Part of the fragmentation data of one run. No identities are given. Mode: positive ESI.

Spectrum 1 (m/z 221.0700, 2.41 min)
{"peaks": {"203.1717": 100, "179.9913": 26, "161.1138": 24, "163.0140": 17, "176.0061": 13, "204.1003": 6, "135.0793": 5, "162.0161": 5, "165.0998": 5, "177.1179": 4, "137.0598": 4, "151.0931": 4, "193.1314": 3}}

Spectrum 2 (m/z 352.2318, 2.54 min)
{"peaks": {"334.2790": 100, "289.2524": 81, "307.3424": 75, "310.8941": 30, "335.1983": 28, "255.2697": 26, "311.8751": 23, "330.0442": 22, "97.0659": 21, "113.0593": 21, "308.2130": 21, "99.1043": 13, "231.2590": 12, "215.0815": 10}}

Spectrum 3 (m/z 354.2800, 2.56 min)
{"peaks": {"103.0477": 100, "175.0345": 64, "337.1967": 42, "336.2004": 21, "309.2841": 18, "312.9061": 6, "283.0742": 6, "291.2494": 5, "312.0901": 5, "267.1024": 5, "294.2101": 5, "296.2407": 3}}

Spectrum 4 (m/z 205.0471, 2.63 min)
{"peaks": {"164.0138": 100, "187.1217": 50, "145.0537": 46, "188.0578": 43, "149.0946": 20, "170.2072": 17, "162.0683": 15, "172.9691": 12, "159.0535": 12, "189.0214": 9, "169.1990": 7, "128.1029": 5, "175.1327": 5, "157.1061": 4}}

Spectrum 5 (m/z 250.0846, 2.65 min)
{"peaks": {"207.0473": 100, "205.9779": 99, "232.2392": 63, "233.1355": 39, "205.2291": 36, "162.0969": 15, "204.0706": 13, "137.1145": 12, "189.9606": 9, "222.1085": 7, "117.9936": 7, "179.1571": 7, "196.1298": 7, "114.0410": 7}}

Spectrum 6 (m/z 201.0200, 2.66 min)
{"peaks": {"159.9693": 100, "157.0262": 73, "142.0029": 35, "177.9798": 30, "159.0056": 29, "160.0131": 19, "118.9667": 11, "185.0321": 10, "170.0088": 9, "173.9925": 8, "175.0368": 8, "140.9951": 7, "100.9564": 6, "139.9870": 6}}

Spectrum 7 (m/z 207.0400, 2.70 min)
{"peaks": {"189.2111": 100, "179.1323": 32, "147.1593": 19, "166.1191": 18, "151.0728": 13, "121.0843": 11, "190.1070": 9, "97.0631": 7, "125.0507": 6, "86.1117": 6, "131.0669": 6, "79.9337": 5, "109.1283": 5, "148.0990": 5}}

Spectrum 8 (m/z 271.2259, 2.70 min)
{"peaks": {"200.0827": 100, "212.0677": 93, "128.0699": 91, "253.1553": 66, "157.1002": 59, "184.0374": 51, "240.0843": 44, "254.0091": 43, "249.0686": 41, "253.1146": 38, "118.9935": 37}}

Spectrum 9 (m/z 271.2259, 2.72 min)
{"peaks": {"253.1703": 100, "254.2455": 17, "225.1616": 14, "239.0967": 13, "205.2144": 10, "197.1488": 9, "235.1576": 9, "200.0565": 8, "229.1369": 8, "211.1751": 8, "240.2162": 8, "159.0995": 7, "187.1708": 7, "243.2871": 7}}

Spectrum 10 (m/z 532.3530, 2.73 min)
{"peaks": {"375.1707": 100, "431.2330": 80, "487.2954": 29, "532.3526": 5, "319.1082": 4}}

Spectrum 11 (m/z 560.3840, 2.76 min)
{"peaks": {"487.3239": 100, "542.3889": 23, "515.3896": 19, "543.3840": 19, "431.4110": 15, "497.4112": 12, "461.2555": 6, "541.7226": 5, "500.4030": 4, "510.4398": 4, "449.2438": 4, "528.3534": 4, "479.1310": 4, "375.2185": 3}}

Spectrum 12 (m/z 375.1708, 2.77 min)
{"peaks": {"319.1082": 100, "375.1706": 55, "263.0456": 50}}

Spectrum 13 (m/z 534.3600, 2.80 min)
{"peaks": {"433.2388": 100, "377.1767": 89, "376.1736": 80, "432.2356": 49, "489.3012": 42, "375.1694": 18, "534.3559": 8, "488.2982": 6, "321.1108": 4, "431.2292": 4, "320.1126": 3}}

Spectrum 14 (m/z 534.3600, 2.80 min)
{"peaks": {"489.3309": 100, "488.3866": 40, "433.2679": 19, "432.2528": 13, "490.0744": 4, "487.3670": 3}}

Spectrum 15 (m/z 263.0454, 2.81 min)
{"peaks": {"245.2354": 100, "217.1273": 24, "207.1346": 22, "227.0674": 21, "244.1934": 16, "206.2337": 11, "179.2057": 10, "183.0992": 9, "221.0413": 8, "215.0141": 8, "165.0077": 7, "150.0829": 7, "205.1192": 6, "195.1637": 6}}

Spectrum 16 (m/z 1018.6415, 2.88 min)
{"peaks": {"1000.6808": 100, "982.6647": 53, "962.9827": 44, "985.5807": 32, "837.4213": 32, "946.7820": 31, "720.1212": 30, "507.9750": 29, "842.7683": 27, "254.0702": 27, "991.5338": 27, "921.1453": 25, "644.4485": 25, "532.1653": 24}}

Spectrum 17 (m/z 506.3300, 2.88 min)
{"peaks": {"433.2389": 100, "489.3026": 60, "377.1769": 59, "376.1758": 30, "432.2368": 26, "387.1761": 11, "375.1695": 6, "381.1468": 5, "319.0851": 5, "159.9008": 4, "444.8774": 4, "497.3809": 4, "352.2920": 4, "487.0193": 4}}

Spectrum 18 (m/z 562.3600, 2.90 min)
{"peaks": {"375.1703": 100, "431.2330": 19, "319.1072": 14}}

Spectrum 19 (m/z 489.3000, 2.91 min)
{"peaks": {"377.1765": 100, "376.1736": 58, "433.2384": 24, "375.1664": 9, "321.1131": 8, "432.2333": 8, "320.1100": 7, "319.1016": 3}}

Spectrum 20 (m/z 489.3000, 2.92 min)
{"peaks": {"433.2251": 100, "432.2966": 31, "377.1651": 11, "376.1587": 7, "433.8843": 5}}

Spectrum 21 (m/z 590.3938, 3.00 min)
{"peaks": {"549.2285": 100, "487.3515": 48, "572.4219": 32, "573.4421": 17, "527.3711": 9, "488.3609": 7, "545.3293": 7, "509.4179": 6, "555.4860": 4, "530.3174": 3, "546.4585": 3}}

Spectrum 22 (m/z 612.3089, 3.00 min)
{"peaks": {"375.1705": 100, "431.2328": 51, "487.2953": 10, "319.1081": 6, "357.0659": 4, "126.0214": 3}}

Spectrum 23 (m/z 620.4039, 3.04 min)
{"peaks": {"602.4016": 100, "603.4589": 96, "133.9928": 67, "575.1741": 28, "487.3783": 25, "546.4435": 16, "584.4557": 13, "585.4976": 13, "539.4124": 13, "557.3382": 12, "435.4734": 11, "279.2785": 11, "401.7874": 11, "448.2864": 9}}

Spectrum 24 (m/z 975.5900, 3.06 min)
{"peaks": {"488.3888": 100, "489.3394": 70, "957.7723": 64, "431.2299": 54, "487.3868": 47, "376.1344": 45, "375.0997": 34, "432.3412": 29, "932.8479": 28, "913.1396": 26, "319.9995": 25, "733.5200": 19, "916.5043": 17, "966.5261": 17}}

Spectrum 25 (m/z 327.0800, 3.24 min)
{"peaks": {"250.9820": 100, "309.2049": 13, "133.0438": 13, "174.9650": 9, "177.1176": 8, "221.0554": 4, "239.1387": 4, "89.0924": 4, "283.1675": 3}}

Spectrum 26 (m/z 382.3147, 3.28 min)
{"peaks": {"103.0469": 100, "364.2224": 72, "175.0034": 46, "337.1449": 34, "365.1833": 30, "338.2357": 12, "319.1920": 9, "350.1220": 7, "346.2391": 7, "322.2166": 6, "347.2180": 5, "336.2816": 4, "283.1339": 3, "256.1587": 3}}

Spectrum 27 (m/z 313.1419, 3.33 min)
{"peaks": {"204.9651": 100, "295.2553": 65, "281.3117": 42, "246.9890": 35, "253.1658": 32, "239.1130": 25, "181.0528": 24, "296.0841": 23, "196.1381": 21, "183.0996": 20, "129.0157": 20, "231.0492": 20, "148.9239": 19, "269.0990": 18}}

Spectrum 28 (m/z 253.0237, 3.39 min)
{"peaks": {"104.9919": 100, "212.8412": 53, "209.0240": 18, "171.0209": 15, "196.8670": 13, "221.0913": 13, "94.9294": 7, "207.0091": 7, "98.9835": 6, "128.9527": 5, "109.1007": 5, "211.9814": 3, "186.9961": 3, "95.0853": 3}}

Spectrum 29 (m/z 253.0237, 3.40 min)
{"peaks": {"235.1826": 100, "171.0633": 40, "208.9815": 30, "217.2186": 23, "225.2198": 17, "207.1876": 14, "192.9047": 14, "221.2242": 14, "186.9824": 11, "147.1896": 11, "195.0387": 9, "197.0760": 7, "165.1912": 6, "236.2657": 6}}

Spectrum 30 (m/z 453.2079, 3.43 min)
{"peaks": {"370.9710": 100, "354.9620": 52, "393.1328": 44, "278.0486": 27, "435.2812": 21, "421.0617": 19, "436.1293": 16, "409.9843": 16, "365.1567": 16, "408.8374": 15, "353.0742": 14, "213.1481": 12, "339.3489": 10, "279.9831": 9}}

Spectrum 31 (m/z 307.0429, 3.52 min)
{"peaks": {"289.9850": 100, "175.0169": 69, "246.9698": 64, "289.2390": 46, "263.8575": 28, "265.9983": 9, "271.1788": 7, "275.0126": 6, "244.9787": 5, "248.0591": 5, "163.1461": 5, "249.0337": 4, "266.9040": 4, "135.1028": 3}}

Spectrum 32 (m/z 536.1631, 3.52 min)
{"peaks": {"299.0604": 100, "281.0498": 72, "149.0441": 53, "415.0348": 43, "344.9746": 22, "359.0270": 16, "167.0544": 14, "221.0830": 11, "341.0165": 9, "223.0621": 9, "239.0938": 6, "326.9635": 4, "147.0647": 4}}

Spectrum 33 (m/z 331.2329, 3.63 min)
{"peaks": {"185.0698": 100, "199.0592": 19, "256.1330": 12, "187.0920": 9, "274.1337": 7}}

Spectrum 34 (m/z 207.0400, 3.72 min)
{"peaks": {"189.1216": 100, "165.0935": 27, "179.2310": 17, "151.0531": 10, "161.0800": 9, "188.2150": 7, "145.1178": 7, "136.9926": 7, "119.0787": 6, "163.0991": 6, "171.1653": 5, "109.1062": 4, "133.1105": 4, "180.0528": 4}}

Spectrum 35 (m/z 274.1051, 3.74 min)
{"peaks": {"202.9709": 100, "173.0486": 94, "242.1150": 28, "127.9988": 25, "147.0245": 15, "257.0999": 10, "199.0820": 7, "231.1386": 7, "214.0417": 5, "215.0066": 4, "256.1889": 4, "116.0528": 4}}

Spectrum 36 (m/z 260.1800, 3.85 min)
{"peaks": {"201.1093": 100, "85.0774": 17, "228.1440": 11, "243.0406": 6, "242.2107": 5}}

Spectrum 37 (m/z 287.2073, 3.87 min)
{"peaks": {"177.1200": 100, "255.1091": 90, "270.1253": 69, "269.2097": 60, "242.1580": 41, "184.2332": 35, "226.9961": 23, "241.2258": 14, "155.1083": 8, "231.0102": 8, "257.0194": 7, "228.0665": 7, "225.1415": 7, "259.1853": 6}}

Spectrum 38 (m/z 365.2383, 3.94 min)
{"peaks": {"174.1479": 100, "256.1279": 64, "288.1535": 11, "156.1376": 7, "224.1017": 6}}

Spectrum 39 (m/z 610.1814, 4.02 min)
{"peaks": {"356.0686": 100, "355.0682": 61, "285.0081": 31, "221.0831": 26, "149.0443": 22, "299.0605": 20, "286.0090": 18, "239.0938": 16, "281.0502": 15, "222.0834": 14, "300.0618": 13, "401.9837": 13, "282.0508": 10, "416.0364": 9}}

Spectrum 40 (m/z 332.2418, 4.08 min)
{"peaks": {"273.0850": 100, "274.1125": 67, "144.9714": 60, "255.1529": 47, "84.9926": 46, "315.2340": 46, "256.1159": 23, "171.0774": 16, "146.0313": 16, "153.0164": 15, "154.0788": 8, "172.1338": 8, "316.2521": 7, "288.1936": 7}}

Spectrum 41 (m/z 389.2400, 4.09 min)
{"peaks": {"389.2379": 100, "288.1904": 54, "116.0701": 12, "199.1430": 10, "243.1327": 6, "245.1486": 5, "130.0856": 3, "185.1274": 3, "357.2115": 3, "314.2059": 3, "98.0961": 2, "300.1896": 2}}

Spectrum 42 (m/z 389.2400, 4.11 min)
{"peaks": {"288.1185": 100, "199.0629": 17, "357.1982": 11, "243.0694": 11, "314.1409": 8, "371.3864": 5, "344.1151": 4, "300.2080": 3, "326.1879": 3, "185.0839": 3}}

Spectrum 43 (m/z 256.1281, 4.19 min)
{"peaks": {"238.1741": 100, "239.1137": 46, "224.0413": 30, "196.9871": 16, "196.1145": 10, "152.0201": 9, "156.1099": 9, "210.1421": 9, "182.0019": 7, "198.1704": 6, "212.2591": 5, "203.1898": 5, "167.1783": 5, "71.9527": 4}}

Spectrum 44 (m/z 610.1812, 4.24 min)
{"peaks": {"355.0683": 100, "285.0084": 30, "221.0833": 29, "299.0603": 21, "149.0441": 17, "281.0502": 14, "400.9835": 13, "239.0938": 12, "415.0345": 8, "425.3249": 6, "418.9935": 6, "344.9746": 4, "167.0546": 4, "266.9987": 4}}

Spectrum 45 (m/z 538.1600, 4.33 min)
{"peaks": {"149.0441": 100, "301.0575": 93, "417.0330": 82, "299.0601": 80, "283.0468": 74, "281.0494": 65, "300.0606": 36, "346.9732": 33, "282.0505": 30, "151.0409": 24, "361.0229": 21, "167.0541": 20, "221.0837": 12, "150.0424": 11}}

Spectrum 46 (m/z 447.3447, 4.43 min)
{"peaks": {"289.1142": 100, "431.0829": 80, "141.1516": 75, "307.2029": 41, "429.1469": 18, "402.2842": 15, "149.1743": 12, "430.3101": 11, "411.2629": 9, "293.2505": 6, "384.2255": 6, "403.2277": 5, "371.0462": 5, "349.0784": 4}}

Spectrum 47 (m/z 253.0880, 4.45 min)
{"peaks": {"235.1769": 100, "195.0933": 32, "207.2048": 30, "211.0525": 23, "217.2444": 22, "197.1481": 16, "151.1924": 11, "225.2139": 11, "236.2358": 9, "221.1806": 8, "208.1385": 7, "193.1299": 7, "137.1560": 6, "147.1133": 6}}

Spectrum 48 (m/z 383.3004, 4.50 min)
{"peaks": {"325.1715": 100, "365.2553": 55, "366.2102": 24, "337.1152": 17, "320.1875": 16, "326.7036": 14, "351.2875": 9, "338.9526": 9, "323.2502": 8, "341.9619": 8, "361.1801": 7, "104.1097": 6, "245.1061": 6, "285.2455": 6}}

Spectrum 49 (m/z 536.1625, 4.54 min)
{"peaks": {"299.0602": 100, "281.0497": 74, "149.0441": 59, "415.0345": 45, "344.9744": 22, "359.0269": 14, "167.0545": 13, "221.0830": 12, "223.0622": 11, "341.0160": 10, "239.0939": 6, "326.9631": 6, "147.0649": 4, "225.0418": 4}}

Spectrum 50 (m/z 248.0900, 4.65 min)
{"peaks": {"205.0109": 100, "204.0870": 32, "231.1289": 28, "230.1965": 16, "131.8365": 10, "192.1341": 9, "189.0352": 8, "188.0617": 6, "220.0180": 5, "110.1079": 4, "207.1071": 4, "159.1879": 4, "171.0238": 3}}

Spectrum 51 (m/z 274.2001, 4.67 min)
{"peaks": {"203.0313": 100, "201.0158": 15, "214.0836": 7, "231.0626": 5}}

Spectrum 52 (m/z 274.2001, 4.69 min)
{"peaks": {"202.9796": 100, "229.1939": 18, "257.1581": 14, "231.1133": 7, "211.0725": 3}}

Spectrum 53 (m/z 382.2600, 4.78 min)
{"peaks": {"103.1134": 100, "337.2634": 89, "364.2999": 78, "175.1951": 35, "161.1752": 30, "365.4509": 23, "346.3146": 19, "322.2782": 15, "250.2070": 12, "338.1721": 12, "203.1539": 11, "336.3484": 10, "339.2546": 10, "249.2247": 10}}

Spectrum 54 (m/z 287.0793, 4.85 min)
{"peaks": {"177.0058": 100, "269.2008": 25, "270.2661": 19, "245.1851": 5, "229.1694": 5, "246.0403": 4, "205.0135": 4, "255.1837": 4, "175.1347": 4, "271.1572": 4, "246.8738": 3, "231.1260": 3, "257.8776": 3, "225.0291": 3}}

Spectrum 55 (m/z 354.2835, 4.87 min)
{"peaks": {"103.0218": 100, "175.0410": 62, "337.2886": 44, "336.2110": 22, "309.1958": 18, "319.2111": 7, "266.9275": 4, "318.2786": 4, "291.1789": 4}}

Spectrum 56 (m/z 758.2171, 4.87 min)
{"peaks": {"299.0605": 100, "359.0267": 81, "281.0495": 75, "149.0441": 61, "415.0340": 52, "341.0150": 48, "184.0725": 46, "355.0683": 45, "221.0831": 44, "225.0417": 29, "344.9765": 24, "239.0944": 20, "167.0536": 16, "285.0075": 15}}

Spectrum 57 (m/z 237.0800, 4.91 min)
{"peaks": {"195.0437": 100, "219.1999": 41, "195.8459": 12, "177.1336": 8, "181.1546": 6, "209.1730": 5, "220.0272": 5, "160.9178": 5, "201.1974": 4, "135.1264": 3}}

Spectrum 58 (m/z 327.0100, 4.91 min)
{"peaks": {"98.9837": 100, "174.9911": 16, "233.0352": 7, "251.0466": 3, "153.0690": 3}}

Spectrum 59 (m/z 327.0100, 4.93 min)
{"peaks": {"250.9393": 100, "309.1399": 14, "174.9039": 13}}

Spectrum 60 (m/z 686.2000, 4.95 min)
{"peaks": {"431.1305": 100, "429.0799": 50, "430.1713": 39, "355.1418": 21, "357.0969": 13, "668.3938": 12, "343.1107": 10, "669.3853": 6, "588.6110": 5, "371.2260": 5, "667.6215": 5, "341.0229": 5, "342.0670": 5, "653.2888": 4}}

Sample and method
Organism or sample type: Mus musculus
Mass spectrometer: LTQ Orbitrap Velos
Sample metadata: time: 1 days; treatment: mock infection (PBS); method: lipidomics LC-MS/MS positive mode, LTQ Orbitrap Velos; material: lung
Data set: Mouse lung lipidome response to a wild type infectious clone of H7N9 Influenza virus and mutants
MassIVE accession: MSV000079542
